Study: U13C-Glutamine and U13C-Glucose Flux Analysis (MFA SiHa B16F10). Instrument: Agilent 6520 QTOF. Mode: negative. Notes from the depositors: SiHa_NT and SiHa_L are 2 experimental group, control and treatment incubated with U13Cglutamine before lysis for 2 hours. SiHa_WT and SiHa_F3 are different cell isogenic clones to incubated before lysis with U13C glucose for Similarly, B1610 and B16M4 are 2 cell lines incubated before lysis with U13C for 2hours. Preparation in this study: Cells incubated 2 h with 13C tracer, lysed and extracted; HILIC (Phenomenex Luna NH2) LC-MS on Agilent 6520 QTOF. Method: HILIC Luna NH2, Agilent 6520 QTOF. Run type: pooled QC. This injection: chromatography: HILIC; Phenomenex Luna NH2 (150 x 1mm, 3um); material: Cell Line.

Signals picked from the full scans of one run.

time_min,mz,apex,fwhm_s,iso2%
3.18,148.991,2.1e3,74,-
3.18,441.252,2.0e3,14,-
3.18,493.336,1.8e3,15,-
3.18,836.545,1.7e3,20,-
3.18,560.186,1.7e3,35,-
3.18,660.844,1.6e3,17,-
3.18,284.038,1.6e3,51,-
3.18,662.844,1.3e3,17,-
3.18,339.110,1.3e3,13,-
3.19,526.293,3.3e3,19,-
3.19,409.226,1.4e3,5,-
3.19,846.541,1.4e3,22,-
3.21,492.344,4.1e3,18,-
3.21,120.987,1.7e3,94,-
3.21,476.277,1.3e3,20,-
3.21,351.214,1.2e3,9,-
3.21,455.279,1.2e3,12,-
3.23,717.470,3.1e3,27,-
3.23,498.263,2.1e3,22,-
3.23,263.099,1.8e3,23,-
3.23,566.199,1.6e3,41,-
3.23,485.280,1.5e3,15,-
3.23,525.286,1.4e3,23,-
3.24,796.521,2.9e3,32,-
3.24,561.180,2.9e3,44,-
3.24,770.509,2.0e3,38,-
3.24,287.001,1.9e3,12,-
3.24,404.140,1.5e3,9,-
3.24,563.191,1.5e3,39,-
3.26,152.001,2.6e3,55,-
3.26,477.100,2.0e3,61,-
3.28,345.127,1.4e3,37,-
3.29,823.543,3.2e3,29,-
3.29,567.197,2.6e3,45,-
3.29,734.497,1.9e3,12,-
3.29,451.264,1.4e3,20,-
3.29,209.066,1.2e3,10,-
3.29,554.185,1.2e3,28,-
3.31,220.054,2.5e3,53,-
3.31,377.150,2.3e3,29,-
3.31,847.547,1.7e3,25,-
3.31,227.034,1.5e3,14,-
3.31,120.042,1.5e3,15,-
3.31,731.490,1.3e3,22,-
3.33,305.010,3.3e3,45,-
3.33,183.013,2.4e3,22,-
3.33,432.275,2.2e3,21,-
3.33,280.980,2.1e3,43,-
3.33,341.268,2.0e3,18,-
3.33,408.208,1.8e3,21,-
3.33,251.130,1.8e3,7,-
3.33,307.174,1.2e3,4,-
3.34,288.053,2.2e3,78,-
3.34,216.036,1.7e3,19,-
3.36,824.548,1.8e3,29,-
3.36,786.529,1.4e3,13,-
3.36,336.182,1.4e3,18,-
3.36,358.955,1.4e3,40,-
3.36,757.510,1.3e3,15,-
3.38,286.998,2.4e3,13,-
3.38,281.108,1.3e3,11,-
3.38,394.189,1.3e3,21,-
3.38,118.981,1.2e3,30,-
3.39,371.135,3.7e3,42,-
3.39,313.167,2.6e3,27,-
3.41,280.979,1.9e3,28,-
3.41,227.031,1.4e3,26,-
3.41,365.140,1.3e3,42,-
3.41,735.508,1.3e3,17,-
3.43,769.504,3.9e3,38,-
3.43,381.165,2.3e3,12,-
3.43,465.148,1.8e3,8,-
3.43,390.267,1.3e3,13,-
3.44,737.518,3.2e3,57,-
3.44,364.977,2.2e3,44,-
3.44,785.537,2.2e3,24,-
3.44,380.159,1.8e3,18,-
3.44,388.251,1.5e3,17,-
3.44,173.958,1.5e3,33,-
3.44,812.546,1.4e3,21,-
3.44,275.166,1.3e3,13,-
3.44,811.546,1.3e3,22,-
3.48,223.097,4.1e3,19,-
3.48,298.155,3.2e3,18,-
3.49,781.558,1.9e3,51,-
3.49,481.301,1.5e3,13,-
3.49,272.105,1.3e3,6,-
3.51,616.470,4.2e3,25,-
3.51,223.094,3.4e3,10,-
3.51,549.323,2.4e3,22,-
3.51,766.546,1.6e3,54,-
3.53,535.308,2.4e3,26,-
3.54,825.560,1.8e3,24,-
3.54,688.536,1.8e3,29,-
3.54,345.132,1.8e3,30,-
3.54,739.521,1.8e3,49,-
3.54,339.113,1.3e3,18,-
3.54,313.235,1.2e3,26,-
3.56,687.543,4.0e3,21,-
3.56,723.503,2.6e3,41,-
3.56,369.302,1.3e3,10,-
3.58,275.106,1.7e3,106,-
3.58,397.331,1.4e3,29,-
3.58,355.282,1.3e3,18,-
3.59,693.470,2.8e3,22,-
3.59,726.512,1.6e3,26,-
3.59,177.042,1.4e3,63,-
3.59,290.058,1.4e3,48,-
3.61,787.551,3.6e3,26,-
3.61,765.553,2.7e3,40,-
3.61,216.039,1.3e3,7,-
3.61,299.144,1.3e3,5,-
3.61,61.989,1.2e3,44,-
3.63,369.296,1.5e3,27,-
3.63,272.100,1.4e3,33,-
3.63,291.086,1.3e3,10,-
3.64,725.507,3.5e3,25,-
3.64,826.562,1.2e3,26,-
3.66,759.539,3.6e3,5,-
3.66,399.116,3.0e3,98,-
3.66,401.132,1.2e3,13,-
3.68,207.135,3.4e3,22,-
3.68,521.297,1.7e3,28,-
3.69,85.030,3.2e3,92,-
3.69,733.507,3.0e3,31,-
3.69,195.068,2.9e3,18,-
3.69,489.317,1.4e3,14,-
3.69,499.356,1.3e3,23,-
3.69,485.326,1.3e3,9,-
3.69,325.305,1.3e3,14,-
3.71,309.279,4.2e3,22,-
3.71,307.264,3.2e3,21,-
3.71,151.061,3.0e3,93,-
3.71,195.071,3.0e3,14,-
3.71,790.542,2.9e3,36,-
3.71,376.145,2.2e3,54,-
3.71,331.264,2.1e3,35,-
3.71,727.518,1.7e3,36,-
3.71,358.240,1.5e3,23,-
3.71,249.152,1.2e3,18,-
3.73,833.636,3.6e3,26,-
3.73,465.158,1.9e3,7,-
3.73,509.318,1.9e3,6,-
3.73,251.094,1.8e3,20,-
3.73,235.180,1.2e3,30,-
3.74,311.293,4.3e3,23,-
3.74,131.040,3.3e3,15,-
3.74,507.294,2.8e3,18,-
3.74,760.533,2.4e3,8,-
3.74,230.996,2.1e3,16,-
3.74,508.296,1.7e3,22,-
3.74,425.361,1.2e3,22,-
3.74,225.075,1.2e3,7,-
3.76,212.087,4.1e3,59,-
3.76,339.324,2.0e3,24,-
3.76,227.099,1.8e3,11,-
3.78,495.347,3.3e3,23,-
3.78,514.318,1.7e3,22,-
3.78,365.341,1.5e3,21,-
3.79,271.228,2.5e3,24,-
3.79,436.305,2.0e3,9,-
3.79,295.263,1.6e3,19,-
3.79,515.327,1.6e3,20,-
3.79,95.014,1.5e3,88,-
3.79,744.512,1.2e3,9,-
3.81,461.311,4.2e3,23,-
3.81,464.328,3.0e3,24,-
3.81,560.198,1.5e3,12,-
3.81,224.089,1.5e3,28,-
3.81,312.295,1.4e3,27,-
3.81,728.520,1.3e3,39,-
3.83,757.550,3.8e3,25,-
3.83,686.475,3.7e3,31,-
3.83,241.073,3.5e3,20,-
3.83,838.560,2.6e3,40,-
3.83,465.325,2.5e3,13,-
3.83,282.034,2.4e3,109,-
3.83,284.036,1.4e3,8,-
3.83,365.142,1.4e3,8,-
3.84,301.216,4.0e3,26,-
3.84,859.612,3.5e3,24,26
3.84,780.555,2.6e3,47,-
3.84,814.558,2.5e3,39,41
3.84,481.313,2.0e3,18,-
3.84,724.509,2.0e3,43,-
3.84,353.204,1.4e3,9,-
3.84,457.310,1.4e3,5,-
3.84,121.032,1.4e3,30,-
3.84,290.052,1.3e3,6,-
3.84,443.310,1.3e3,27,-
3.86,734.530,4.3e3,35,-
3.86,377.235,2.3e3,24,-
3.86,284.161,1.3e3,23,-
3.86,496.345,1.2e3,9,-
3.88,131.038,3.1e3,5,-
3.88,265.148,2.3e3,39,-
3.88,226.074,1.9e3,50,-
3.88,437.304,1.8e3,23,-
3.88,462.314,1.5e3,15,-
3.88,401.127,1.3e3,7,-
3.89,758.562,4.1e3,21,-
3.89,265.037,3.1e3,9,-
3.89,261.252,2.0e3,21,-
3.89,214.094,1.4e3,21,-
3.89,885.622,1.4e3,9,-
3.91,759.555,4.3e3,19,-
3.91,267.234,3.2e3,23,-
3.91,803.565,2.7e3,42,-
3.91,270.251,1.7e3,17,-
3.91,398.122,1.4e3,50,-
3.91,407.147,1.2e3,17,-
3.91,740.531,1.2e3,34,-
3.91,401.134,1.2e3,9,-
3.93,299.136,3.7e3,20,-
3.93,465.318,2.4e3,9,-
3.93,227.097,2.0e3,21,-
3.93,699.559,1.9e3,29,-
3.93,277.217,1.4e3,25,-
3.93,560.204,1.4e3,8,-
3.93,351.123,1.3e3,8,-
3.94,248.971,1.9e3,11,-
3.94,131.194,1.3e3,17,-
3.94,279.156,1.2e3,22,-
3.94,228.066,1.2e3,21,-
3.96,265.039,3.6e3,23,-
3.96,259.246,2.0e3,22,-
3.96,514.312,1.2e3,4,-
3.98,239.122,4.1e3,17,-
3.98,100.031,2.9e3,88,-
3.98,243.068,2.4e3,12,-
3.98,242.220,2.0e3,23,-
3.98,334.143,1.4e3,103,-
3.98,420.155,1.4e3,27,-
3.98,240.076,1.3e3,11,-
3.98,263.259,1.3e3,20,-
3.98,433.283,1.3e3,17,-
3.98,440.311,1.2e3,23,-
3.98,162.049,1.2e3,31,-
3.99,698.557,4.2e3,28,-
3.99,182.075,3.9e3,63,-
3.99,561.185,2.5e3,42,-
3.99,552.192,2.5e3,78,-
3.99,560.195,1.8e3,28,-
3.99,482.171,1.4e3,6,-
3.99,555.273,1.3e3,11,-
3.99,245.097,1.2e3,15,-
3.99,535.306,1.2e3,13,-
4.01,254.220,4.2e3,24,-
4.01,377.149,3.5e3,56,-
4.01,376.146,3.3e3,36,-
4.01,195.137,1.3e3,25,-
4.03,380.160,2.5e3,51,-
4.03,439.300,2.0e3,19,-
4.03,305.047,1.5e3,11,-
4.03,847.605,1.4e3,23,-
4.03,515.312,1.2e3,14,-
4.04,469.117,1.7e3,83,-
4.04,251.201,1.4e3,28,-
4.08,705.509,1.6e3,31,-
4.08,713.494,1.3e3,35,-
4.08,166.060,1.2e3,33,-
4.08,804.565,1.2e3,52,-
4.08,827.574,1.2e3,36,-
4.09,131.040,4.2e3,35,-
4.09,482.175,1.7e3,19,-
4.09,404.140,1.4e3,58,-
4.09,447.131,1.3e3,12,-
4.11,565.227,4.1e3,71,-
4.11,304.163,2.5e3,8,-
4.11,284.038,1.8e3,29,-
4.11,413.286,1.3e3,20,-
4.13,367.356,2.4e3,29,-
4.13,712.492,1.8e3,34,-
4.13,226.020,1.4e3,13,-
4.13,507.276,1.4e3,20,-
4.14,511.300,3.4e3,30,-
4.14,558.210,3.2e3,74,-
4.14,547.174,2.3e3,63,-
4.14,555.267,1.7e3,7,-
4.14,554.192,1.6e3,68,-
4.14,284.166,1.4e3,4,-
4.14,815.564,1.3e3,14,-
4.16,243.065,3.4e3,34,-
4.16,356.174,3.0e3,54,-
4.16,343.167,2.4e3,26,-
4.16,907.534,2.4e3,21,-
4.16,564.228,1.9e3,55,-
4.16,409.200,1.2e3,4,-
4.16,329.145,1.2e3,10,-
4.18,855.507,2.7e3,23,-
4.18,339.080,2.0e3,16,-
4.18,765.541,1.9e3,12,-
4.18,277.137,1.8e3,14,-
4.18,401.128,1.3e3,24,-
4.18,569.212,1.2e3,27,-
4.18,214.092,1.2e3,15,-
4.18,295.151,1.2e3,8,-
4.19,567.198,2.7e3,48,-
4.19,512.302,1.5e3,23,-
4.19,893.566,1.4e3,7,-
4.19,286.102,1.3e3,5,-
4.19,707.520,1.2e3,29,-
4.21,110.046,3.0e3,55,-
4.21,465.171,1.6e3,6,-
4.21,562.190,1.6e3,23,-
4.23,154.062,3.7e3,53,-
4.23,371.059,2.3e3,18,-
4.23,229.205,1.2e3,31,-
4.23,367.276,1.2e3,14,-
4.24,136.051,4.1e3,52,-
4.24,299.134,3.1e3,19,-
4.24,220.056,1.8e3,44,-
4.24,566.201,1.7e3,44,-
4.24,354.052,1.7e3,25,-
4.24,442.179,1.2e3,13,-
4.26,183.074,1.2e3,57,-
4.26,805.569,1.2e3,8,-
4.28,510.291,4.0e3,27,-
4.28,483.270,3.1e3,23,-
4.28,107.036,2.0e3,50,-
4.28,240.078,1.7e3,21,-
4.28,91.032,1.6e3,51,-
4.28,146.081,1.5e3,52,-
4.28,194.051,1.4e3,15,-
4.28,766.536,1.3e3,11,-
4.28,482.281,1.2e3,6,-
4.29,114.030,1.8e3,45,-
4.29,117.037,1.5e3,46,-
4.31,157.036,4.1e3,40,-
4.31,831.504,2.1e3,23,-
4.31,225.185,1.8e3,31,-
4.33,304.161,3.0e3,44,-
4.33,120.040,1.9e3,48,-
4.33,867.553,1.9e3,18,-
4.33,277.019,1.7e3,11,-
4.33,329.148,1.6e3,17,-
4.33,424.208,1.4e3,22,-
4.33,897.573,1.4e3,20,-
4.33,814.542,1.3e3,16,-
4.34,213.186,3.7e3,31,-
4.34,343.163,2.0e3,11,-
4.34,809.508,1.8e3,24,-
4.34,152.041,1.3e3,34,-
4.34,362.137,1.3e3,12,-
4.34,300.260,1.3e3,10,-
4.34,841.550,1.2e3,24,-
4.36,277.141,2.0e3,12,-
4.36,805.490,2.0e3,19,-
4.36,136.016,1.7e3,20,-
4.36,220.054,1.7e3,6,-
4.36,477.101,1.2e3,8,-
4.38,891.579,2.8e3,86,-
4.38,847.559,2.6e3,9,-
4.38,844.560,1.8e3,57,-
4.38,623.413,1.7e3,24,-
4.38,850.555,1.4e3,20,-
4.38,245.092,1.3e3,11,-
4.39,353.147,3.6e3,82,-
4.39,893.578,2.2e3,43,97
4.39,843.546,2.1e3,19,-
4.39,90.025,2.0e3,45,-
4.39,848.559,2.0e3,9,-
4.39,229.143,1.8e3,31,-
4.39,270.214,1.7e3,34,-
4.39,845.548,1.7e3,23,-
4.39,874.559,1.6e3,19,-
4.39,898.582,1.3e3,25,-
4.39,291.097,1.3e3,6,-
4.39,424.201,1.2e3,30,-
4.41,914.581,1.9e3,74,-
4.41,481.260,1.9e3,15,-
4.41,482.289,1.7e3,24,-
4.41,166.058,1.3e3,14,-
4.41,899.576,1.2e3,45,-
4.43,810.513,2.6e3,25,-
4.43,295.155,1.6e3,26,-
4.44,484.232,3.4e3,24,-
4.44,819.529,1.2e3,20,-
4.44,188.986,1.2e3,11,-
4.46,778.554,3.4e3,86,-
4.46,244.138,2.5e3,29,-
4.46,840.550,2.1e3,7,-
4.46,151.043,2.0e3,17,-
4.46,150.056,2.0e3,39,-
4.46,240.082,1.7e3,18,-
4.48,299.197,2.4e3,19,-
4.48,241.214,1.4e3,6,-
4.49,125.025,1.4e3,61,-
4.49,792.555,1.3e3,13,-
4.49,479.171,1.3e3,17,-
4.49,284.181,1.3e3,15,-
4.49,430.220,1.2e3,23,-
4.49,701.588,1.2e3,7,-
4.51,286.108,1.7e3,28,-
4.51,442.184,1.3e3,73,-
4.51,267.162,1.3e3,18,-
4.53,272.105,2.6e3,57,-
4.53,389.308,2.0e3,65,-
4.53,232.922,1.9e3,13,-
4.53,270.150,1.7e3,23,-
